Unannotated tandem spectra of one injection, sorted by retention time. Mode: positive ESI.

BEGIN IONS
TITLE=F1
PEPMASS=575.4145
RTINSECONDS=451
575.4152 100
123.0406 4
329.1600 4
197.0764 4
422.2637 4
119.0888 4
343.2219 4
END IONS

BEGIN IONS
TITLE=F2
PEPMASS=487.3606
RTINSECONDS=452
487.3607 100
133.1019 14
209.0767 6
123.0412 4
91.0534 4
137.0625 3
149.0955 3
165.0512 3
179.0663 3
END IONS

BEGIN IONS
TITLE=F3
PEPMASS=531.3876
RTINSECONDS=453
531.3864 100
123.0436 6
137.0555 5
197.0778 5
97.0642 5
351.1775 4
209.0795 4
155.0700 4
221.1197 4
END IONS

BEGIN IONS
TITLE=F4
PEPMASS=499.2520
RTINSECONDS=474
123.0406 100
237.1087 97
137.0566 94
181.0836 77
197.0775 66
179.0676 63
191.1070 62
177.0903 61
239.1234 56
195.0979 51
497.2881 51
251.1263 50
223.0941 49
109.0636 42
END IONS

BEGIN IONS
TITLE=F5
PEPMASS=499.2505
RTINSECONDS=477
181.0852 100
237.1108 87
137.0571 85
255.1238 77
295.1477 64
123.0428 61
195.1037 59
209.0795 56
179.0715 53
211.0890 52
235.1255 50
251.1209 48
309.1653 44
179.1040 40
END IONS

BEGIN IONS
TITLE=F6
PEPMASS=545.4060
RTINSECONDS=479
545.4011 100
223.1020 7
139.0734 7
123.0410 6
207.1036 5
235.1376 5
END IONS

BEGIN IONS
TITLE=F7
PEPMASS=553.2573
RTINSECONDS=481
553.2549 100
419.1823 16
137.0568 10
550.6309 10
181.0844 7
237.1093 6
551.6417 6
376.3190 5
551.2841 5
421.1897 5
325.1637 5
323.1477 4
295.1137 4
193.0861 4
END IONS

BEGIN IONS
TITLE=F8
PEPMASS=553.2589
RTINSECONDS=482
553.2552 100
550.6291 11
419.1833 8
295.1524 5
363.1802 3
179.0642 3
335.1823 3
551.6416 3
193.0818 3
311.1448 3
293.1357 3
237.0997 2
307.1485 2
207.1364 2
END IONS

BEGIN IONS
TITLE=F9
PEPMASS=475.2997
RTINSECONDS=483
307.1098 100
363.1710 91
251.0467 82
364.1763 21
308.1109 17
252.0500 11
123.0819 5
419.2360 4
147.1198 4
325.1255 4
403.3200 4
121.0623 4
137.0957 3
END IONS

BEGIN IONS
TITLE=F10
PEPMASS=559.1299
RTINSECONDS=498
559.1312 100
181.0817 10
123.0405 9
237.1113 9
209.0801 8
301.2133 8
195.1005 6
293.1736 5
193.1206 5
223.0949 5
557.2951 5
311.1534 5
557.4197 5
267.1154 4
END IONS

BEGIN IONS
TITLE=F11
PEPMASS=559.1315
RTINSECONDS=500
559.1313 100
237.1076 8
209.0794 8
123.0421 7
181.0854 7
197.0793 6
557.2913 6
137.0573 5
255.1180 5
253.1373 5
297.1336 4
355.0685 4
211.0931 4
179.1027 4
END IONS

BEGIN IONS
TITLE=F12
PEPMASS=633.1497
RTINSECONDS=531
633.1491 100
123.0421 9
197.0766 7
223.0926 6
357.0605 6
631.4565 6
237.1109 5
225.0588 5
329.1614 5
223.0654 4
209.0791 4
153.0589 4
311.1472 4
325.1382 4
END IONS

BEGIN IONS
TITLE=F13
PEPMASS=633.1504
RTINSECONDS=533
633.1482 100
357.0674 5
137.0578 4
181.0840 4
295.1515 3
631.4518 3
299.0655 3
301.0635 3
355.0704 3
269.1393 3
237.1126 3
356.0722 3
195.0970 2
73.0513 2
END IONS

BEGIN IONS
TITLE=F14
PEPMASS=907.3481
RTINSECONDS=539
907.3493 100
255.1185 1
479.2196 1
137.0584 1
381.1798 1
END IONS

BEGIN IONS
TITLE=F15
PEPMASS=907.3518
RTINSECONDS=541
907.3498 100
211.0902 1
886.3663 1
137.0585 1
269.1353 1
119.0872 1
179.0660 1
398.7558 1
473.2313 1
311.1436 1
905.3881 1
END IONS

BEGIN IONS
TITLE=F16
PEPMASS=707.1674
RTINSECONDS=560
707.1694 100
255.1201 6
367.1735 5
195.0971 5
705.3808 5
137.0580 5
357.0689 4
181.0814 4
321.1689 4
704.5433 4
705.4556 3
407.2038 3
703.5265 3
401.2083 3
END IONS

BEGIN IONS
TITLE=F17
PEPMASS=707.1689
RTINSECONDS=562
707.1704 100
123.0416 6
355.0702 5
357.0673 4
137.0575 4
223.0948 3
197.0777 3
181.0842 2
184.8895 2
307.1520 2
255.1133 2
381.1868 2
373.1066 2
705.3710 2
END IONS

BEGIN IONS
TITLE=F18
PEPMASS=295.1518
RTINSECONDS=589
237.1083 100
179.0676 78
123.0426 25
295.1506 14
195.0977 13
235.0914 13
293.1359 11
238.1170 10
137.0552 7
293.1766 6
221.1134 6
235.1291 5
163.0768 5
180.0727 5
END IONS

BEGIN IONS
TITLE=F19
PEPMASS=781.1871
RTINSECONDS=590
781.1882 100
123.0414 7
355.0705 6
295.1530 5
193.0822 5
369.1854 4
356.0705 4
357.0716 4
779.5171 4
197.0775 4
209.0763 4
267.1214 4
409.2124 4
237.1146 4
END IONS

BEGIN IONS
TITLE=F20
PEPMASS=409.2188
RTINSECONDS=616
237.1113 100
179.0672 53
351.1800 46
409.2209 37
223.0932 33
123.0429 32
179.1047 30
291.1593 30
295.1510 27
209.0783 25
181.0835 25
195.0964 25
407.2089 23
349.1952 22
END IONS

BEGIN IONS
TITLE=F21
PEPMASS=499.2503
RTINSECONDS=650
237.1088 100
123.0418 75
195.1020 48
181.0824 45
179.0681 44
295.1524 43
137.0574 39
223.0935 35
499.2561 31
251.1262 31
235.1320 28
209.0781 27
309.1670 27
497.2769 27
END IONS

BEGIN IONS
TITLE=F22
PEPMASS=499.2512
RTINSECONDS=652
237.1090 100
123.0417 88
137.0581 48
195.0979 47
179.0676 43
255.1201 38
223.0923 36
181.0819 36
197.0771 35
497.2700 34
251.1244 31
309.1660 31
295.1515 30
235.1325 28
END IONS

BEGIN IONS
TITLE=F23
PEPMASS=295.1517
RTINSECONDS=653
237.1089 100
179.0672 98
195.0996 22
295.1502 18
238.1130 15
293.1343 14
235.0930 13
123.0424 9
180.0742 7
235.1286 7
221.1156 7
90.9787 6
137.0577 6
181.0795 4
END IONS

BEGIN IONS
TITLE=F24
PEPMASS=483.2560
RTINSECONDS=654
237.1089 100
295.1511 58
123.0429 50
181.0835 45
235.1296 40
481.2726 39
179.0670 34
351.1743 32
195.1013 32
137.0573 25
483.2546 25
177.0883 24
209.0776 23
179.1039 23
END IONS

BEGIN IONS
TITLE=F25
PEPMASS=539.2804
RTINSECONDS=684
282.2796 100
123.0418 33
237.1097 26
299.3034 20
283.2829 19
537.2545 16
295.1499 15
281.2954 14
277.1438 13
193.0828 12
221.1165 12
539.2874 11
181.0836 11
179.0671 11
END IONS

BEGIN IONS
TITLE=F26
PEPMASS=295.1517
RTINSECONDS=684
237.1097 100
179.0677 81
235.0932 27
295.1515 19
90.9785 17
195.0985 16
123.0424 16
293.1381 15
238.1120 12
235.1314 8
158.9645 7
221.1177 7
223.0916 6
207.1026 5
END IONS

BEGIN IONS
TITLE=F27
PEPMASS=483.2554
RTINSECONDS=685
237.1098 100
295.1486 52
123.0425 50
181.0839 41
481.2704 38
481.2400 32
137.0591 31
179.0675 30
193.0847 30
195.0995 27
238.1145 26
209.0792 25
179.1046 25
223.0940 24
END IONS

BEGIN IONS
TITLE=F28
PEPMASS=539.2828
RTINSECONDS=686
282.2791 100
237.1086 30
181.0831 29
123.0417 25
195.0983 22
537.2562 22
295.1522 21
283.2822 19
299.3047 17
281.2959 16
537.2953 16
409.2231 14
251.1246 14
209.0774 12
END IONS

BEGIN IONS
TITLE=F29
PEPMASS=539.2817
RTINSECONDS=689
282.2807 100
237.1117 51
123.0428 49
193.0826 43
181.0841 43
197.0784 41
295.1508 33
251.1236 33
195.0987 29
283.2822 27
537.2610 27
223.0935 27
137.0571 27
209.0785 27
END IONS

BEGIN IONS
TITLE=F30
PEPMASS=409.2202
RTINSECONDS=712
179.0675 100
237.1103 90
409.2180 46
351.1778 44
193.0829 34
123.0431 32
223.0947 32
179.1038 31
407.2084 30
181.0831 27
195.1004 27
277.1392 24
349.1977 23
349.1587 23
END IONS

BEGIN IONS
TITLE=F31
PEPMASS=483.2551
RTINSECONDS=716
237.1080 100
123.0412 84
181.0836 64
295.1503 56
195.0990 43
209.0801 41
235.1302 40
177.0884 36
481.2396 35
179.0671 31
351.1754 30
481.2777 29
193.0845 28
251.1266 27
END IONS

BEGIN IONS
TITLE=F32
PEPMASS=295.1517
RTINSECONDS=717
237.1097 100
179.0679 91
90.9776 27
235.0928 21
295.1498 17
195.0985 17
293.1343 14
238.1140 12
180.0714 11
123.0410 11
235.1299 9
137.0561 8
293.1698 7
181.0816 7
END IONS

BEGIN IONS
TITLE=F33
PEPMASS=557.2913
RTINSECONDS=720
123.0420 100
237.1085 79
181.0847 64
295.1534 54
226.9506 53
555.3103 48
195.0997 48
311.1477 48
557.2888 38
216.9248 32
251.1262 30
137.0589 29
197.0786 27
209.0784 26
END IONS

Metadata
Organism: Rhinoceros unicornis
MS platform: maXis
Preparation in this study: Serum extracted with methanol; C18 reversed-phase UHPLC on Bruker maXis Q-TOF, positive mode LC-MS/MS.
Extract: methanol
Material: serum
Treatment: undigested
Title: SD Zoo - Rhino serum - 2020
MassIVE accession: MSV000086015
